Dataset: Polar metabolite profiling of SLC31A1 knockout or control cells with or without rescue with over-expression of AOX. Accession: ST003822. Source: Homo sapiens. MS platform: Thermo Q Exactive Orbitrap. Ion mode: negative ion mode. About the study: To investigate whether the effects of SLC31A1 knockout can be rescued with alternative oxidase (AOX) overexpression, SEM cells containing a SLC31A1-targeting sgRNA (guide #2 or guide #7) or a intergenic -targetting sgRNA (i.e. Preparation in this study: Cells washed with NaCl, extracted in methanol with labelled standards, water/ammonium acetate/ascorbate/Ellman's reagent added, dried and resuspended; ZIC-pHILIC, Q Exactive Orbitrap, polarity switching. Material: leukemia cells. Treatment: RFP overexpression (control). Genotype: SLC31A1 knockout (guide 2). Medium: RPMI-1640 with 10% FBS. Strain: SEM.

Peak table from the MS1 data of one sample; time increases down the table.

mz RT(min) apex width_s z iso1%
261.026 9.92 9.2e4 4 - -
465.090 9.92 7.9e4 6 - -
288.918 9.92 7.2e4 6 - -
555.124 9.92 6.9e4 18 - -
361.019 9.93 1.2e5 8 - -
559.098 9.93 1.1e5 15 1 22
249.026 9.93 1.0e5 20 - -
302.534 9.94 6.2e5 11 - -
130.999 9.94 5.9e5 22 - -
147.024 9.94 4.2e5 12 - -
320.063 9.94 3.4e5 21 1 28
197.997 9.94 1.6e5 9 - -
454.093 9.94 1.5e5 15 - -
175.017 9.94 1.4e5 15 - -
213.002 9.94 1.3e5 9 - -
185.082 9.94 1.2e5 24 - -
324.033 9.94 1.1e5 9 - -
281.028 9.94 1.1e5 18 - -
424.082 9.94 1.0e5 6 - -
441.070 9.94 9.2e4 7 - -
525.110 9.94 8.0e4 4 - -
258.062 9.94 7.0e4 6 - -
154.994 9.94 7.0e4 9 - -
481.542 9.94 6.7e4 6 - -
232.055 9.96 1.4e5 10 - -
440.999 9.97 2.1e5 12 - -
613.144 9.97 1.5e5 12 - -
157.087 9.97 1.2e5 33 - -
285.025 9.97 1.1e5 11 - -
190.948 9.97 1.0e5 7 - -
94.030 9.97 9.8e4 22 - -
258.039 9.97 9.0e4 12 - -
107.999 9.97 7.0e4 9 - -
427.112 9.97 6.8e4 14 - -
231.051 9.99 1.4e6 10 - -
417.053 9.99 7.4e5 15 1 17
479.086 9.99 1.9e5 21 - -
755.080 9.99 1.3e5 12 - -
129.030 9.99 1.2e5 35 - -
400.046 9.99 1.2e5 10 - -
656.028 9.99 1.2e5 17 - -
541.085 9.99 1.2e5 11 - -
449.075 9.99 1.1e5 5 - -
223.025 9.99 1.1e5 7 - -
439.035 9.99 8.0e4 8 - -
424.043 10.01 8.4e5 13 - -
421.025 10.01 1.8e5 15 - -
233.011 10.01 1.1e5 14 - -
112.988 10.02 8.2e5 33 - -
634.048 10.02 3.5e5 14 - -
163.017 10.02 1.2e5 17 - -
208.986 10.02 1.1e5 14 - -
582.110 10.02 1.1e5 7 - -
152.036 10.02 1.0e5 24 - -
549.094 10.02 1.0e5 20 - -
600.120 10.02 9.4e4 6 - -
179.056 10.02 8.7e4 10 - -
531.050 10.02 8.3e4 9 - -
233.155 10.02 6.8e4 9 - -
201.004 10.04 9.5e5 20 - -
399.042 10.04 8.5e5 15 - -
408.031 10.04 3.1e5 16 - -
118.999 10.04 2.6e5 21 - -
283.067 10.04 1.3e5 15 - -
185.112 10.04 1.2e5 33 - -
128.007 10.04 7.4e4 20 - -
367.053 10.06 8.4e5 3 1 14
381.049 10.06 7.2e5 3 - -
406.032 10.06 6.4e5 15 - -
385.063 10.06 4.9e5 3 - -
257.982 10.06 2.9e5 3 - -
380.053 10.06 1.6e5 3 - -
593.101 10.06 1.1e5 21 - -
338.074 10.06 1.1e5 3 - -
602.988 10.06 6.7e4 6 - -
422.992 10.06 6.7e4 13 - -
416.041 10.06 5.6e5 11 1 19
251.041 10.06 2.2e5 20 - -
438.983 10.06 1.6e5 8 1 16
598.104 10.06 1.5e5 11 - -
189.021 10.06 1.2e5 14 - -
138.986 10.06 1.2e5 15 - -
120.999 10.06 1.2e5 39 - -
456.993 10.06 1.1e5 12 1 18
452.993 10.06 8.2e4 14 - -
75.026 10.06 7.8e4 12 - -
437.020 10.08 6.2e5 12 1 18
228.997 10.09 5.2e5 16 1 3
207.026 10.09 1.5e5 6 - -
377.035 10.09 1.4e5 11 - -
310.989 10.09 8.6e4 15 - -
335.073 10.09 8.5e4 12 - -
263.089 10.09 7.0e4 9 - -
422.027 10.12 1.4e6 11 - -
209.020 10.12 3.5e5 17 - -
165.029 10.12 2.8e5 15 - -
343.078 10.12 1.2e5 16 - -
202.008 10.12 1.1e5 11 - -
185.987 10.12 8.3e4 11 - -
571.078 10.12 7.7e4 15 - -
163.081 10.12 7.7e4 11 - -
297.083 10.12 7.3e4 8 - -
302.052 10.14 2.8e5 33 - -
197.995 10.14 1.9e5 20 - -
77.013 10.14 1.3e5 14 - -
161.036 10.14 1.1e5 41 - -
175.017 10.14 9.4e4 6 - -
247.031 10.14 9.3e4 11 - -
107.999 10.14 8.5e4 14 - -
242.031 10.14 6.9e4 9 - -
455.086 10.16 1.6e5 12 1 14
127.004 10.17 1.4e6 5 - -
347.041 10.17 3.9e5 11 - -
399.057 10.17 1.4e5 24 - -
459.004 10.17 1.1e5 18 - -
232.046 10.17 1.0e5 13 - -
246.062 10.17 7.9e4 11 - -
129.039 10.17 6.6e4 14 - -
555.064 10.19 8.4e4 15 - -
146.025 10.19 1.1e5 36 - -
257.982 10.22 3.4e5 3 - -
153.990 10.22 1.4e5 11 - -
153.020 10.22 1.1e5 38 - -
140.035 10.22 9.6e4 38 - -
99.020 10.22 8.6e4 11 - -
411.079 10.22 8.5e4 21 - -
259.985 10.22 6.9e4 3 - -
103.004 10.24 9.1e5 12 - -
369.032 10.24 2.8e5 14 1 13
385.027 10.24 1.8e5 15 - -
407.009 10.24 1.8e5 21 - -
115.040 10.24 1.5e5 41 - -
96.009 10.24 1.4e5 94 - -
172.025 10.24 1.3e5 27 - -
262.057 10.24 1.3e5 11 - -
175.032 10.24 9.5e4 9 - -
166.055 10.24 9.4e4 21 - -
338.045 10.24 9.3e4 9 - -
197.999 10.24 8.5e4 11 - -
157.051 10.24 7.8e4 23 - -
197.913 10.24 7.6e4 24 - -
199.025 10.24 7.0e4 12 - -
287.041 10.24 6.8e4 23 - -
153.031 10.27 1.3e5 37 - -
101.061 10.27 1.1e5 14 - -
156.001 10.27 1.0e5 27 - -
387.041 10.29 1.7e5 15 - -
337.042 10.29 5.9e5 16 - -
86.025 10.29 1.5e5 33 - -
200.986 10.29 1.2e5 38 - -
304.992 10.29 1.1e5 3 - -
105.023 10.29 1.0e5 14 - -
463.075 10.29 1.0e5 15 1 42
355.016 10.29 9.8e4 14 - -
164.035 10.29 7.5e4 21 - -
363.002 10.32 1.4e6 15 1 14
394.032 10.32 3.9e5 12 - -
362.006 10.32 3.6e5 15 - -
116.983 10.32 9.6e4 23 - -
125.995 10.32 8.8e4 17 - -
203.001 10.32 7.8e4 9 - -
350.036 10.32 7.2e4 8 - -
376.998 10.32 7.1e4 8 - -
376.021 10.34 2.9e5 14 - -
198.986 10.34 2.9e5 35 - -
459.079 10.34 1.8e5 18 - -
288.997 10.34 1.2e5 13 - -
154.995 10.34 8.5e4 17 - -
78.959 10.37 5.7e5 8 - -
293.052 10.37 4.2e5 24 - -
322.045 10.37 3.5e5 11 - -
307.008 10.37 1.2e5 10 - -
279.073 10.37 9.9e4 21 - -
160.025 10.37 7.2e4 8 - -
524.000 10.37 7.0e4 9 - -
329.052 10.39 9.2e4 14 - -
407.084 10.39 6.3e5 35 1 17
133.019 10.39 2.0e5 11 - -
197.996 10.39 1.9e5 14 - -
154.003 10.39 1.4e5 12 - -
194.947 10.39 1.3e5 11 - -
356.063 10.39 1.1e5 9 - -
149.046 10.39 9.9e4 26 - -
133.055 10.39 9.3e4 9 - -
129.039 10.39 8.2e4 14 - -
131.024 10.39 7.1e4 8 - -
333.060 10.41 5.2e5 9 1 12
257.982 10.42 1.3e6 3 - -
381.049 10.42 1.2e6 3 1 11
377.016 10.42 1.2e6 27 1 16
306.986 10.42 1.1e6 3 - -
319.012 10.42 9.1e5 7 1 14
391.033 10.42 8.5e5 3 - -
367.053 10.42 7.5e5 6 1 12
261.949 10.42 7.4e5 17 1 8
335.044 10.42 6.7e5 4 1 15
295.068 10.42 6.0e5 20 1 11
364.992 10.42 5.6e5 3 1 12
361.022 10.42 5.4e5 3 - -
503.055 10.42 3.9e5 3 - -
